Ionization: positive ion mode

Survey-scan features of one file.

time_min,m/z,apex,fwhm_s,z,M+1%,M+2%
12.53,137.964,1.6e1,5,-,-,-
12.55,112.516,2.5e1,15,-,-,-
12.55,473.335,2.5e1,2,-,-,-
12.55,100.011,1.6e1,9,-,-,-
12.55,125.956,1.3e1,5,-,-,-
12.55,130.960,1.3e1,17,-,-,-
12.55,144.980,1.3e1,5,-,-,-
12.57,301.134,3.0e1,10,-,-,-
12.57,556.418,8.1e0,3,-,-,-
12.58,149.020,2.0e1,2,-,-,-
12.59,186.962,3.3e1,4,-,-,-
12.59,518.357,9.1e0,4,-,-,-
12.60,517.358,1.4e1,8,-,-,-
12.61,124.955,9.1e0,5,-,-,-
12.62,101.070,1.8e1,10,-,-,-
12.63,111.517,3.9e1,24,-,-,-
12.63,128.948,1.6e1,9,-,-,-
12.63,154.960,1.4e1,4,-,-,-
12.63,137.957,1.1e1,6,-,-,-
12.63,145.950,2.2e1,8,-,-,-
12.63,142.988,1.2e1,5,-,-,-
12.63,138.966,1.1e1,4,-,-,-
12.64,112.512,2.6e1,11,-,-,-
12.64,111.980,1.1e1,3,-,-,-
12.65,182.964,3.5e1,3,-,-,-
12.65,149.980,8.8e0,5,-,-,-
12.66,153.949,7.1e0,4,-,-,-
12.68,291.878,8.1e0,5,-,-,-
12.69,243.877,2.1e1,7,-,-,-
12.69,143.071,9.1e0,4,-,-,-
12.69,124.960,7.1e0,3,-,-,-
12.70,184.985,4.5e1,6,-,-,-
12.70,473.334,3.2e1,5,-,-,-
12.70,157.082,2.8e1,9,-,-,-
12.70,100.008,1.4e1,7,-,-,-
12.70,125.956,1.0e1,3,-,-,-
12.70,183.964,7.1e0,5,-,-,-
12.71,140.952,2.2e1,7,-,-,-
12.71,113.010,2.0e1,5,-,-,-
12.72,154.962,1.5e1,5,-,-,-
12.74,113.015,2.2e1,5,-,-,-
12.74,144.980,1.1e1,6,-,-,-
12.74,241.885,2.0e1,4,-,-,-
12.75,531.261,1.2e1,7,-,-,-
12.75,144.976,1.1e1,6,-,-,-
12.75,100.951,8.1e0,5,-,-,-
12.77,143.959,5.1e1,7,-,-,-
12.77,143.065,1.0e1,4,-,-,-
12.78,158.957,3.8e1,6,-,-,-
12.78,473.339,3.0e1,9,-,-,-
12.78,223.983,2.1e1,13,-,-,-
12.78,142.988,1.6e1,6,-,-,-
12.81,241.880,2.3e1,10,-,-,-
12.81,243.880,1.9e1,4,-,-,-
12.82,141.956,4.8e1,15,-,-,-
12.82,156.996,1.1e1,3,-,-,-
12.82,178.990,1.0e1,4,-,-,-
12.82,102.030,8.8e0,3,-,-,-
12.82,512.401,8.1e0,4,-,-,-
12.84,186.971,3.8e1,5,-,-,-
12.84,429.314,3.5e1,7,-,-,-
12.84,100.007,1.6e1,3,-,-,-
12.85,468.384,1.2e1,4,-,-,-
12.85,165.988,2.4e1,5,-,-,-
12.87,154.963,1.8e1,3,-,-,-
12.87,112.964,7.1e0,9,-,-,-
12.88,137.964,1.4e1,4,-,-,-
12.89,182.960,4.0e1,13,-,-,-
12.89,186.959,2.9e1,3,-,-,-
12.89,142.985,1.6e1,6,-,-,-
12.90,157.081,1.8e1,4,-,-,-
12.90,223.988,1.7e1,4,-,-,-
12.90,130.969,1.0e1,8,-,-,-
12.92,115.962,3.0e1,27,-,-,-
12.93,140.994,3.1e1,6,-,-,-
12.93,101.069,1.0e1,3,-,-,-
12.95,124.955,7.5e0,3,-,-,-
12.96,144.983,1.3e1,6,-,-,-
12.96,125.955,8.2e0,5,-,-,-
12.98,165.985,2.3e1,4,-,-,-
12.98,137.956,1.0e1,3,-,-,-
12.99,149.024,1.1e1,5,-,-,-
13.00,366.373,1.5e1,4,-,-,-
13.01,140.990,3.6e1,4,-,-,-
13.01,101.064,1.9e1,5,-,-,-
13.01,143.068,1.1e1,4,-,-,-
13.01,153.951,7.8e0,5,-,-,-
13.03,111.515,4.2e1,13,-,-,-
13.04,113.015,2.5e1,7,-,-,-
13.04,157.078,2.3e1,11,-,-,-
13.04,154.984,1.3e1,6,-,-,-
13.06,157.997,9.1e0,3,-,-,-
13.07,243.879,2.1e1,3,-,-,-
13.07,340.352,4.1e1,7,-,-,-
13.07,101.068,2.0e1,11,-,-,-
13.08,338.274,1.0e1,6,-,-,-
13.08,108.960,9.1e0,4,-,-,-
13.08,301.138,8.1e0,4,-,-,-
13.09,337.266,3.1e1,8,-,-,-
13.09,145.955,2.2e1,5,-,-,-
13.09,117.959,1.7e1,5,-,-,-
13.10,128.948,1.7e1,6,-,-,-
13.10,101.006,8.1e0,7,-,-,-
13.11,184.984,5.2e1,4,-,-,-
13.11,337.272,2.9e1,8,-,-,-
13.11,113.960,2.6e1,6,-,-,-
13.12,128.952,1.2e1,7,-,-,-
13.14,140.951,1.6e1,8,-,-,-
13.14,117.954,1.2e1,5,-,-,-
13.15,149.020,8.1e0,6,-,-,-
13.16,341.351,1.7e1,4,-,-,-
13.17,243.882,2.9e1,11,-,-,-
13.17,137.955,1.0e1,6,-,-,-
13.18,101.505,1.5e1,14,-,-,-
13.18,153.956,1.0e1,8,-,-,-
13.19,429.314,1.1e1,4,-,-,-
13.19,417.235,8.1e0,4,-,-,-
13.20,182.963,3.3e1,7,-,-,-
13.20,165.984,2.4e1,4,-,-,-
13.20,100.009,1.6e1,12,-,-,-
13.20,142.992,1.5e1,5,-,-,-
13.21,340.353,4.9e1,17,-,-,-
13.22,158.957,3.2e1,5,-,-,-
13.22,241.887,2.3e1,4,-,-,-
13.23,341.257,2.2e1,8,-,-,-
13.23,108.956,7.3e0,3,-,-,-
13.23,113.014,2.6e1,8,-,-,-
13.24,241.884,3.2e1,6,-,-,-
13.25,111.518,4.9e1,15,-,-,-
13.25,128.947,1.4e1,5,-,-,-
13.26,112.513,3.0e1,30,-,-,-
13.26,526.416,1.1e1,3,-,-,-
13.26,575.388,8.1e0,3,-,-,-
13.27,145.952,2.1e1,3,-,-,-
13.27,341.350,1.6e1,3,-,-,-
13.27,385.287,9.1e0,10,-,-,-
13.28,337.274,1.8e1,6,-,-,-
13.28,117.959,1.4e1,4,-,-,-
13.30,186.966,4.2e1,4,-,-,-
13.31,128.950,1.4e1,4,-,-,-
13.32,182.963,3.6e1,5,-,-,-
13.33,141.955,3.4e1,5,-,-,-
13.33,113.011,2.6e1,2,-,-,-
13.34,140.995,3.7e1,3,-,-,-
13.34,158.955,3.6e1,4,-,-,-
13.34,157.995,8.1e0,6,-,-,-
13.34,156.982,1.2e1,4,-,-,-
13.35,101.071,2.1e1,10,-,-,-
13.36,505.240,5.7e1,24,-,-,-
13.36,184.983,5.6e1,18,-,-,-
13.36,465.252,3.2e1,14,-,-,-
13.38,141.982,3.4e1,5,-,-,-
13.38,313.898,8.1e0,7,-,-,-
13.38,108.961,8.1e0,5,-,-,-
13.39,141.992,1.7e1,4,-,-,-
13.39,541.180,1.1e1,10,-,-,-
13.39,140.989,3.0e1,2,-,-,-
13.39,223.983,2.2e1,5,-,-,-
13.39,195.993,7.1e0,4,-,-,-
13.40,145.954,2.3e1,8,-,-,-
13.40,157.078,2.1e1,5,-,-,-
13.40,117.961,1.5e1,7,-,-,-
13.41,154.967,2.6e1,8,-,-,-
13.41,101.066,2.0e1,5,-,-,-
13.41,531.353,1.5e1,4,-,-,-
13.41,114.011,1.1e1,5,-,-,-
13.42,138.977,1.4e1,4,-,-,-
13.42,140.956,1.2e1,4,-,-,-
13.43,505.249,5.1e1,8,-,-,-
13.43,140.993,3.7e1,2,-,-,-
13.43,564.541,9.1e0,3,-,-,-
13.45,243.883,3.4e1,7,-,-,-
13.45,540.188,9.5e0,4,-,-,-
13.45,186.972,3.0e1,5,-,-,-
13.46,111.518,6.0e1,11,-,-,-
13.47,182.960,4.5e1,6,-,-,-
13.47,157.083,2.1e1,7,-,-,-
13.48,101.069,1.8e1,4,-,-,-
13.49,184.978,5.5e1,6,-,-,-
13.49,506.243,2.0e1,5,-,-,-
13.49,487.346,1.8e1,7,-,-,-
13.50,537.170,1.1e1,4,-,-,-
13.50,143.958,6.3e1,40,-,-,-
13.50,270.091,1.0e1,3,-,-,-
13.51,241.884,2.4e1,6,-,-,-
13.52,245.878,1.9e1,9,-,-,-
13.52,496.478,9.1e0,4,-,-,-
13.53,483.266,1.5e1,4,1,40,-
13.54,115.964,3.3e1,18,-,-,-
13.54,241.877,3.0e1,4,-,-,-
13.54,113.964,2.3e1,10,-,-,-
13.55,143.955,5.5e1,5,-,-,-
13.55,140.992,3.5e1,4,-,-,-
13.55,165.984,2.2e1,6,-,-,-
13.55,101.007,8.1e0,5,-,-,-
13.55,125.979,7.9e0,4,-,-,-
13.56,256.907,1.4e1,4,-,-,-
13.56,111.979,9.1e0,2,-,-,-
13.56,137.958,8.1e0,5,-,-,-
13.57,112.515,3.1e1,19,-,-,-
13.58,182.957,3.8e1,6,-,-,-
13.58,110.016,2.5e1,29,-,-,-
13.58,100.011,1.6e1,6,-,-,-
13.58,658.614,8.1e0,8,-,-,-
13.59,115.960,2.7e1,6,-,-,-
13.59,157.081,2.6e1,9,-,-,-
13.59,154.963,2.3e1,8,-,-,-
13.59,539.170,2.0e1,6,-,-,-
13.60,223.988,2.8e1,3,-,-,-
13.60,284.905,1.6e1,5,-,-,-
13.60,125.967,1.4e1,4,-,-,-
13.61,443.323,1.5e1,5,-,-,-
13.61,183.959,7.1e0,7,-,-,-
13.61,399.284,1.4e1,4,-,-,-
13.61,438.381,1.1e1,4,-,-,-
13.62,186.975,3.2e1,5,-,-,-
13.63,448.250,1.0e1,3,-,-,-
13.64,112.516,2.8e1,9,-,-,-
13.64,141.957,2.8e1,5,-,-,-
13.65,244.878,1.0e1,6,-,-,-
13.65,524.505,1.0e1,7,-,-,-
13.65,450.397,9.1e0,6,-,-,-
13.66,182.960,5.1e1,3,-,-,-
13.66,143.955,4.9e1,4,-,-,-
13.66,145.952,2.8e1,12,-,-,-
13.66,142.984,2.4e1,9,-,-,-
13.67,165.981,2.0e1,5,-,-,-
13.67,101.503,1.3e1,5,-,-,-
13.67,443.336,1.5e1,8,-,-,-
13.67,100.953,1.2e1,4,-,-,-
13.69,137.966,1.0e1,4,-,-,-
13.69,146.979,8.1e0,6,-,-,-
13.71,223.987,2.6e1,4,-,-,-
13.71,100.011,2.0e1,3,-,-,-
13.71,117.960,1.5e1,7,-,-,-
13.71,506.239,1.2e1,4,-,-,-
13.71,604.557,1.1e1,4,-,-,-
13.71,795.518,7.2e0,4,-,-,-
13.72,505.251,5.3e1,4,-,-,-
13.72,465.259,3.2e1,7,-,-,-
13.72,241.879,1.9e1,5,-,-,-
13.72,158.957,1.8e1,4,-,-,-
13.73,111.519,4.3e1,13,-,-,-
13.73,113.965,1.8e1,7,-,-,-
13.73,483.264,1.2e1,6,-,-,-
13.73,506.239,1.2e1,4,-,-,-
13.74,140.949,1.3e1,9,-,-,-
13.75,101.068,2.3e1,42,-,-,-
13.75,286.898,9.2e0,5,-,-,-
13.78,141.955,3.2e1,8,-,-,-
13.78,795.523,1.2e1,6,-,-,-
13.78,113.960,2.2e1,4,-,-,-
13.78,183.952,7.1e0,3,-,-,-
13.79,144.974,1.5e1,6,-,-,-
13.79,101.964,8.1e0,2,-,-,-
13.80,399.299,1.8e1,3,-,-,-
13.80,101.502,1.1e1,4,-,-,-
13.80,588.535,1.0e1,7,-,-,-
13.80,258.891,9.1e0,3,-,-,-
13.80,590.556,8.1e0,3,-,-,-
13.80,195.990,7.1e0,5,-,-,-
13.82,101.506,1.0e1,13,-,-,-
13.83,452.406,1.4e1,4,-,-,-
13.83,580.556,1.0e1,4,-,-,-
13.84,157.081,2.1e1,7,-,-,-
13.84,796.520,9.1e0,6,-,-,-
13.85,167.979,8.1e0,3,-,-,-
13.86,143.066,1.0e1,6,-,-,-
13.86,839.552,9.1e0,7,-,-,-
13.86,570.444,8.1e0,3,-,-,-
13.86,286.907,7.1e0,6,-,-,-
13.87,141.978,5.0e1,7,-,-,-
13.87,223.985,2.5e1,5,-,-,-
13.87,554.545,1.0e1,3,-,-,-
13.87,313.907,9.5e0,3,-,-,-
13.87,538.518,9.0e0,3,-,-,-
13.88,243.879,3.9e1,6,-,-,-
13.88,618.578,1.1e1,6,-,-,-
13.89,487.344,1.3e1,6,-,-,-
13.90,145.952,2.6e1,8,-,-,-
13.90,100.009,1.7e1,12,-,-,-
13.91,140.994,4.4e1,18,-,-,-
13.91,110.522,7.1e0,4,-,-,-
13.92,385.287,1.7e1,5,-,-,-
13.92,156.982,1.1e1,3,-,-,-
13.92,124.958,8.1e0,10,-,-,-
13.92,102.028,8.1e0,7,-,-,-
13.93,114.015,9.1e0,6,-,-,-
13.94,636.630,9.4e0,3,-,-,-
13.95,609.617,8.1e0,5,-,-,-
13.96,141.983,5.8e1,4,-,-,-
13.96,243.884,3.6e1,12,-,-,-
13.96,115.964,2.7e1,3,-,-,-
13.96,608.588,1.2e1,3,-,-,-
13.97,114.012,1.6e1,5,-,-,-
13.98,138.974,2.0e1,7,-,-,-
13.99,466.426,1.4e1,5,-,-,-
14.00,184.982,6.1e1,31,1,12,-
14.00,113.958,1.3e1,4,-,-,-
14.00,101.503,1.2e1,4,-,-,-
14.00,178.986,8.1e0,6,-,-,-
14.00,142.993,1.9e1,4,-,-,-
14.00,140.950,1.4e1,7,-,-,-
14.00,417.246,9.1e0,4,-,-,-
14.01,182.960,4.4e1,12,-,-,-
14.01,594.594,9.1e0,5,-,-,-
14.02,635.626,7.5e0,5,-,-,-
14.03,101.007,1.2e1,14,-,-,-
14.03,114.015,9.1e0,4,-,-,-
14.04,658.614,8.1e0,5,-,-,-
14.05,608.606,1.2e1,5,-,-,-
14.05,596.600,1.0e1,5,-,-,-
14.05,632.600,1.0e1,5,-,-,-
14.06,646.616,1.5e1,2,-,-,-
14.06,751.501,1.4e1,5,-,-,-
14.07,520.472,9.1e0,6,-,-,-
14.08,113.964,1.4e1,10,-,-,-
14.08,592.560,1.3e1,3,-,-,-
14.08,606.551,8.9e0,5,-,-,-
14.09,590.546,1.1e1,4,-,-,-
14.09,494.451,7.2e0,3,-,-,-
14.09,178.997,7.1e0,5,-,-,-
14.10,243.879,5.0e1,10,-,-,-
14.10,575.404,1.7e1,3,-,-,-
14.10,620.585,1.4e1,6,-,-,-
14.10,562.517,1.0e1,5,-,-,-
14.11,115.963,2.7e1,26,-,-,-
14.11,158.963,2.0e1,6,-,-,-
14.11,540.535,1.0e1,5,-,-,-
14.11,476.430,1.0e1,12,-,-,-
14.12,157.079,2.0e1,5,-,-,-
14.12,454.431,1.3e1,9,-,-,-
14.12,113.956,1.3e1,5,-,-,-
14.13,141.975,5.0e1,10,-,-,-
14.13,466.250,8.1e0,4,-,-,-
14.14,101.507,1.4e1,10,-,-,-
14.14,449.355,1.3e1,8,-,-,-
14.14,183.969,9.6e0,2,-,-,-
14.15,144.978,1.6e1,9,-,-,-
14.16,606.570,1.6e1,6,-,-,-
14.17,186.976,3.1e1,6,-,-,-
14.17,241.883,2.3e1,12,-,-,-
14.17,142.985,1.6e1,4,-,-,-
14.18,165.990,2.0e1,5,-,-,-
14.18,154.961,1.6e1,5,-,-,-
14.18,448.231,1.4e1,5,-,-,-
14.18,604.578,1.3e1,4,-,-,-
14.18,178.983,9.8e0,5,-,-,-
14.18,530.458,8.1e0,3,-,-,-
14.18,554.559,8.1e0,4,-,-,-
14.19,466.429,2.2e1,5,-,-,-
14.19,492.450,1.3e1,6,-,-,-
14.19,128.949,9.1e0,9,-,-,-
14.20,311.261,1.8e1,4,-,-,-
14.20,564.553,1.4e1,5,-,-,-
14.21,568.574,9.8e0,4,-,-,-
14.22,440.414,1.4e1,5,-,-,-
14.22,636.630,1.0e1,12,-,-,-
14.22,464.413,1.3e1,7,-,-,-
14.22,270.093,1.3e1,6,-,-,-
14.22,540.548,1.1e1,4,-,-,-
14.22,628.583,8.1e0,7,-,-,-
14.24,140.994,4.7e1,14,-,-,-
14.24,620.604,1.4e1,4,-,-,-
14.24,520.466,1.4e1,3,-,-,-
14.24,158.957,1.2e1,5,-,-,-
14.24,125.960,9.1e0,6,-,-,-
14.25,552.541,2.2e1,4,-,-,-
14.25,399.305,1.7e1,8,-,-,-
14.26,223.987,3.7e1,9,-,-,-
14.26,580.559,1.4e1,5,-,-,-
14.26,506.253,1.4e1,4,-,-,-
14.26,256.916,9.1e0,4,-,-,-
14.26,117.960,8.1e0,6,-,-,-
14.27,141.955,2.4e1,8,-,-,-
14.27,619.584,9.1e0,7,-,-,-
14.27,571.481,9.1e0,6,-,-,-
14.27,447.244,4.7e1,10,1,26,-
14.27,619.437,1.3e1,4,-,-,-
14.27,662.637,1.1e1,5,-,-,-
14.27,621.582,1.1e1,3,-,-,-
14.27,661.621,1.1e1,4,-,-,-
14.27,652.651,1.0e1,5,-,-,-
14.28,454.428,1.8e1,3,-,-,-
14.28,564.540,1.7e1,4,-,-,-
14.28,540.176,1.0e1,5,-,-,-
14.28,610.604,8.1e0,3,-,-,-
14.29,186.976,3.5e1,6,-,-,-
14.29,101.070,2.7e1,8,-,-,-
14.29,284.900,2.2e1,3,-,-,-
14.29,487.345,1.6e1,3,-,-,-
14.29,100.008,1.4e1,5,-,-,-
14.29,570.450,1.3e1,6,-,-,-
14.29,286.898,1.1e1,6,-,-,-
14.30,540.444,8.8e0,6,-,-,-
14.31,465.253,4.9e1,7,-,-,-
14.31,100.953,8.7e0,9,-,-,-
14.32,505.244,4.9e1,10,-,-,-
14.32,110.015,2.3e1,16,-,-,-
14.32,468.450,1.9e1,6,-,-,-
